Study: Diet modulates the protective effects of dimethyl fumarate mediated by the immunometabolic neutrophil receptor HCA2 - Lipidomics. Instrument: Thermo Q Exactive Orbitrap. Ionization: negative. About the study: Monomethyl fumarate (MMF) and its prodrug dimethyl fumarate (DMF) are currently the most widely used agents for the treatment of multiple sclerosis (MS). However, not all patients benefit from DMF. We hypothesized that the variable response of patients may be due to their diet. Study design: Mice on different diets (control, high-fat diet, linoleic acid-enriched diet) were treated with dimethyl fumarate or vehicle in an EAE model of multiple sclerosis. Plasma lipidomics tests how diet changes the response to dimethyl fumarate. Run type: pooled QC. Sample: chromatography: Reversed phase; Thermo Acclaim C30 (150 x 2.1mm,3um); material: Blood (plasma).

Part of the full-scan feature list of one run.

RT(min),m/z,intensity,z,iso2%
1.59,367.0197,2.5e5,-,-
1.59,681.0544,1.3e5,-,-
1.59,747.0058,1.2e5,-,-
1.59,718.0010,1.2e5,-,-
1.59,643.1044,1.0e5,-,-
1.61,309.0403,2.6e5,-,-
1.61,687.0695,2.1e5,-,-
1.61,405.2641,1.8e5,-,-
1.61,649.1198,1.5e5,-,-
1.61,419.0782,1.3e5,-,-
1.61,256.0151,9.8e4,-,-
1.61,627.1373,8.2e4,-,-
1.61,994.1220,7.5e4,-,-
1.65,658.0678,2.3e5,1,-
1.65,431.2201,1.3e5,-,-
1.65,346.0552,9.9e4,-,-
1.65,1107.9744,6.7e4,-,-
1.69,293.1755,2.1e5,1,-
1.69,696.0189,1.4e5,-,-
1.69,709.0512,1.3e5,-,-
1.69,702.0319,1.2e5,-,-
1.69,491.3374,7.6e4,-,-
1.71,395.2433,2.5e5,-,-
1.71,1025.0530,1.0e5,1,-
1.73,420.2176,1.7e5,-,-
1.73,257.1757,8.9e4,-,-
1.73,309.1705,8.1e4,-,-
1.73,1041.0204,7.4e4,-,-
1.76,281.1754,1.0e5,-,-
1.76,583.2560,1.0e5,1,-
1.76,349.2378,8.9e4,-,-
1.76,263.1648,8.5e4,-,-
1.76,1069.0150,8.4e4,-,-
1.76,768.9375,8.2e4,-,-
1.76,1063.0032,7.3e4,-,-
1.76,1078.9690,6.1e4,-,-
1.76,348.2327,5.9e4,-,-
1.76,1265.9827,5.8e4,-,-
1.76,269.1753,5.3e4,-,-
1.76,1085.9896,5.1e4,-,-
1.76,726.9532,3.8e4,-,-
1.78,680.0496,1.7e5,-,-
1.78,311.2224,1.3e5,-,-
1.78,414.9875,3.7e4,-,-
1.78,1106.9700,3.7e4,-,-
1.80,424.2466,2.7e5,1,-
1.80,552.2556,3.9e4,-,-
1.80,712.9865,3.8e4,-,-
1.82,391.2851,5.7e4,-,-
1.82,788.9267,5.1e4,-,-
1.82,396.2153,3.4e4,-,-
1.84,719.0046,6.7e4,-,-
1.87,688.9972,2.1e5,-,-
1.87,313.2380,1.8e5,-,-
1.87,1055.9822,6.1e4,1,-
1.87,463.9433,3.8e4,-,-
1.89,710.9789,3.0e5,1,-
1.89,655.4420,5.1e4,-,-
1.89,708.9836,4.4e4,-,-
1.92,283.1911,1.3e5,-,-
1.92,403.0654,1.3e5,-,-
1.92,778.9668,8.3e4,-,-
1.92,375.2534,5.7e4,-,-
1.92,329.0387,3.7e4,-,-
1.95,1077.9647,7.0e4,-,-
1.95,368.9845,5.2e4,-,-
1.95,1365.9739,4.4e4,-,-
1.95,271.0515,3.6e4,-,-
1.95,734.9735,3.4e4,-,-
1.95,417.2280,3.4e4,-,-
1.97,277.1805,1.4e5,1,-
1.97,350.1251,1.0e5,-,-
1.97,295.1910,9.1e4,-,-
1.97,333.1351,7.4e4,-,-
1.97,323.1062,5.7e4,-,-
1.97,377.1611,5.1e4,-,-
1.97,660.0432,4.6e4,-,-
1.97,457.3320,4.4e4,-,-
1.97,856.9133,4.0e4,-,-
1.97,632.1328,3.8e4,-,-
1.97,773.9561,3.5e4,-,-
1.97,682.0250,3.4e4,-,-
1.99,690.0018,8.5e4,-,-
1.99,547.9569,7.9e4,-,-
1.99,309.2068,5.9e4,-,-
2.02,377.2693,2.3e5,1,-
2.04,275.1651,3.8e4,-,-
2.04,615.9446,3.6e4,-,-
2.07,485.0684,2.3e5,1,13
2.11,772.9527,9.3e4,-,-
2.11,285.2070,4.5e4,-,-
2.11,1056.9872,4.0e4,-,-
2.14,357.2281,3.8e4,-,-
2.16,610.3151,7.6e4,-,-
2.16,550.2933,4.8e4,-,-
2.16,327.1799,3.5e4,-,-
2.18,586.3151,4.9e5,1,-
2.18,315.2537,1.5e5,1,-
2.18,483.3117,5.8e4,-,-
2.18,850.9308,5.2e4,-,-
